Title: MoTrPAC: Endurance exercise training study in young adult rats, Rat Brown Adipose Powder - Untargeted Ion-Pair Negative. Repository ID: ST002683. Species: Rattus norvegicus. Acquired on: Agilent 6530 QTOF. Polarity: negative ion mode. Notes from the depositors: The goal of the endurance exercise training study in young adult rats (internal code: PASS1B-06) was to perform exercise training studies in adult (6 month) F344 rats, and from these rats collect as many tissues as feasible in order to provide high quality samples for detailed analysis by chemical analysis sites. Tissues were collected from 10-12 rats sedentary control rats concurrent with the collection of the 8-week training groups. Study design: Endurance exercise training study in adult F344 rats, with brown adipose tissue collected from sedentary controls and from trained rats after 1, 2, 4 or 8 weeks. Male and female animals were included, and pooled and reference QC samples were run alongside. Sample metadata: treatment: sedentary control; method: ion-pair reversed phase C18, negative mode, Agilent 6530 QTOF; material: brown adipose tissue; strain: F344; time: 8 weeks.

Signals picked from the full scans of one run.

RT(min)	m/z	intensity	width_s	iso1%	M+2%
15.52	451.246	2.3e3	5	-	-
15.53	241.218	1.1e4	5	18	-
15.53	766.303	4.9e3	5	35	-
15.53	763.326	3.1e3	6	47	-
15.55	1109.186	8.7e3	7	41	-
15.55	1194.163	5.9e3	7	-	-
15.55	1058.594	5.2e3	4	-	-
15.55	499.280	3.1e3	5	37	-
15.55	526.459	2.6e3	13	-	-
15.55	529.434	2.6e3	5	-	-
15.57	527.327	9.4e3	5	-	-
15.57	606.239	7.5e3	6	24	-
15.57	691.217	6.4e3	7	23	-
15.57	518.288	4.5e3	5	-	-
15.57	743.447	4.3e3	8	43	-
15.57	1078.656	2.7e3	4	-	-
15.57	62.988	2.7e3	33	-	-
15.58	629.455	8.4e3	5	59	-
15.58	504.310	6.9e3	5	-	-
15.58	607.473	6.4e3	5	59	-
15.58	615.379	5.2e3	5	-	-
15.58	470.215	5.0e3	5	21	-
15.58	798.565	4.7e3	5	56	-
15.58	776.194	4.6e3	6	-	-
15.58	659.404	4.2e3	5	35	-
15.58	467.239	3.8e3	5	28	-
15.58	861.171	3.3e3	6	44	-
15.58	782.569	3.2e3	4	-	-
15.58	946.149	3.0e3	4	-	-
15.58	703.431	3.0e3	5	-	-
15.58	132.924	2.8e3	23	-	-
15.58	824.594	2.3e3	7	74	-
15.60	485.145	4.4e3	5	-	-
15.60	796.259	4.3e3	6	27	-
15.60	626.305	4.2e3	6	37	-
15.60	711.282	4.0e3	6	31	-
15.60	881.235	3.8e3	6	-	-
15.60	966.213	2.8e3	5	-	-
15.60	395.262	2.7e3	9	-	-
15.62	609.277	1.2e4	5	28	9
15.62	609.352	1.1e4	6	34	-
15.62	466.295	1.0e4	5	35	-
15.62	130.944	6.7e3	37	-	-
15.62	737.488	4.8e3	5	45	-
15.62	594.344	4.3e3	5	-	-
15.62	606.377	4.1e3	5	48	-
15.62	558.262	3.4e3	5	-	-
15.62	708.396	3.4e3	5	-	-
15.62	358.297	2.5e3	5	-	-
15.63	631.260	5.4e3	6	-	-
15.63	716.238	4.2e3	5	-	-
15.63	475.245	3.8e3	5	-	-
15.63	520.313	3.6e3	5	-	-
15.63	801.215	3.5e3	5	-	-
15.63	886.194	3.0e3	5	-	-
15.63	971.170	2.6e3	5	-	-
15.65	511.304	1.2e4	6	42	-
15.65	656.315	8.7e3	7	32	-
15.65	632.257	5.8e3	6	25	-
15.65	911.246	5.8e3	7	35	-
15.65	996.224	4.5e3	7	43	-
15.65	741.292	4.4e3	7	43	-
15.65	1081.201	3.8e3	6	44	-
15.65	1166.178	3.1e3	5	-	-
15.67	826.270	7.6e3	7	35	15
15.67	547.278	6.7e3	6	39	-
15.67	443.239	5.6e3	7	29	-
15.67	717.235	4.9e3	7	32	-
15.67	402.298	4.6e3	19	28	-
15.67	802.211	3.9e3	6	-	-
15.67	887.188	3.7e3	6	28	-
15.67	972.166	3.4e3	5	35	-
15.68	241.217	1.1e4	6	-	-
15.68	446.214	9.2e3	5	18	-
15.68	299.259	7.2e3	5	21	-
15.68	461.145	6.2e3	6	29	42
15.68	449.188	4.8e3	6	-	-
15.68	774.564	3.3e3	4	46	-
15.68	609.527	3.2e3	5	45	-
15.68	680.297	2.9e3	5	56	-
15.68	458.169	2.7e3	5	-	-
15.68	663.457	2.6e3	4	-	-
15.68	566.101	2.5e3	24	-	-
15.70	1081.718	9.6e3	19	10	-
15.70	567.342	3.6e3	6	-	-
15.70	1038.019	2.7e3	21	-	-
15.72	996.742	1.2e4	19	-	-
15.72	231.944	6.2e3	23	-	-
15.72	481.124	3.1e3	26	-	-
15.72	868.064	2.6e3	22	-	-
15.72	416.284	2.5e3	5	-	-
15.72	613.336	2.5e3	5	-	-
15.72	564.366	2.4e3	6	-	-
15.73	911.764	1.2e4	20	9	9
15.73	401.899	1.2e4	22	-	-
15.73	714.266	3.0e3	6	38	-
15.75	565.288	7.9e3	7	27	-
15.75	414.227	6.9e3	5	-	-
15.75	735.243	4.4e3	5	-	-
15.75	540.366	3.9e3	7	51	-
15.75	384.313	3.2e3	5	34	-
15.75	387.287	2.4e3	5	-	-
15.77	621.335	1.0e4	5	38	16
15.77	543.342	9.6e3	7	32	-
15.77	411.252	6.4e3	5	28	-
15.77	650.265	5.0e3	5	-	-
15.78	1180.195	8.8e3	8	35	15
15.78	805.441	6.3e3	5	54	-
15.78	667.356	6.1e3	6	-	-
15.78	1193.693	5.4e3	5	62	-
15.78	450.300	4.2e3	5	-	-
15.78	852.611	4.0e3	4	52	-
15.78	409.265	3.6e3	6	-	-
15.78	834.532	2.4e3	8	-	-
15.80	1095.218	1.2e4	8	31	12
15.80	1108.716	7.7e3	5	59	29
15.80	494.300	5.9e3	83	-	-
15.80	664.383	5.2e3	8	44	-
15.82	267.233	7.4e3	8	28	-
15.82	415.309	5.2e3	5	32	-
15.82	472.245	2.7e3	8	-	-
15.83	952.402	8.7e3	6	43	21
15.85	953.042	2.7e3	18	-	-
15.85	495.302	2.4e3	43	-	-
15.87	602.348	6.4e3	5	-	-
15.87	1122.996	2.8e3	17	-	-
15.87	596.355	2.6e3	8	-	-
15.88	1166.696	8.6e3	8	10	10
15.88	610.372	6.0e3	8	54	26
15.88	877.498	2.8e3	5	71	-
15.88	651.080	2.6e3	22	28	-
15.88	736.056	2.3e3	22	-	-
15.90	316.921	6.9e3	24	-	-
15.90	715.415	6.3e3	6	38	-
15.90	755.446	3.2e3	5	35	-
15.92	250.145	5.7e3	5	-	-
15.92	744.287	4.9e3	5	25	-
15.92	829.265	3.5e3	5	-	-
15.92	1054.348	3.5e3	6	63	-
15.92	914.244	2.9e3	4	-	-
15.92	999.218	2.5e3	4	-	-
15.93	905.196	1.2e4	5	-	-
15.93	1032.367	1.2e4	7	65	18
15.93	283.264	1.0e4	11	22	-
15.93	574.332	9.6e3	5	-	-
15.93	1075.151	6.9e3	6	-	-
15.93	390.226	4.1e3	4	26	-
15.93	387.252	3.2e3	6	-	-
15.93	489.358	3.0e3	8	-	-
15.95	990.175	9.9e3	5	-	-
15.95	983.606	7.9e3	4	40	-
15.95	486.380	3.3e3	7	32	-
15.97	1173.628	9.6e3	4	50	24
15.97	543.307	7.3e3	5	-	-
15.97	647.292	3.8e3	6	-	-
15.97	644.319	3.0e3	6	52	-
15.97	828.612	2.7e3	4	60	-
15.97	1075.713	2.3e3	6	62	-
15.98	835.551	5.7e3	4	52	-
16.00	437.268	1.1e4	9	24	-
16.00	1190.720	8.4e3	5	60	21
16.00	500.264	7.6e3	8	28	-
16.00	1187.746	5.0e3	5	60	-
16.00	746.384	4.9e3	6	37	-
16.00	834.532	4.4e3	15	-	-
16.00	415.308	3.7e3	5	29	-
16.00	610.408	3.2e3	6	32	-
16.00	441.249	2.4e3	5	-	-
16.02	568.362	1.2e4	6	36	-
16.02	749.359	4.7e3	9	43	18
16.02	752.333	4.5e3	11	48	-
16.02	848.549	2.8e3	19	-	-
16.02	523.328	2.6e3	5	-	-
16.03	355.265	5.6e3	6	23	-
16.03	494.326	3.2e3	8	-	-
16.05	391.253	3.9e3	6	32	-
16.07	506.326	1.2e4	6	30	-
16.07	860.600	9.5e3	5	48	16
16.07	863.574	7.8e3	5	49	27
16.08	422.214	9.0e3	7	25	-
16.08	419.241	7.3e3	6	35	-
16.08	425.188	3.4e3	7	-	-
16.08	615.458	3.3e3	6	44	-
16.10	437.145	6.6e3	7	19	40
16.10	608.394	6.2e3	6	27	-
16.10	1051.517	2.5e3	14	51	-
16.10	434.170	2.3e3	7	-	-
16.12	611.369	8.6e3	7	-	-
16.12	612.356	5.0e3	6	41	-
16.12	549.343	4.5e3	5	38	-
16.15	528.475	2.5e3	5	-	-
16.17	1180.195	1.2e4	13	33	13
16.17	559.470	2.9e3	6	33	-
16.17	410.287	2.4e3	9	-	-
16.18	537.488	3.5e3	6	43	-
16.18	854.627	3.5e3	6	61	-
16.18	669.458	3.0e3	6	-	-
16.20	416.242	9.0e3	5	-	-
16.20	635.501	7.4e3	5	51	-
16.20	413.268	6.8e3	6	27	-
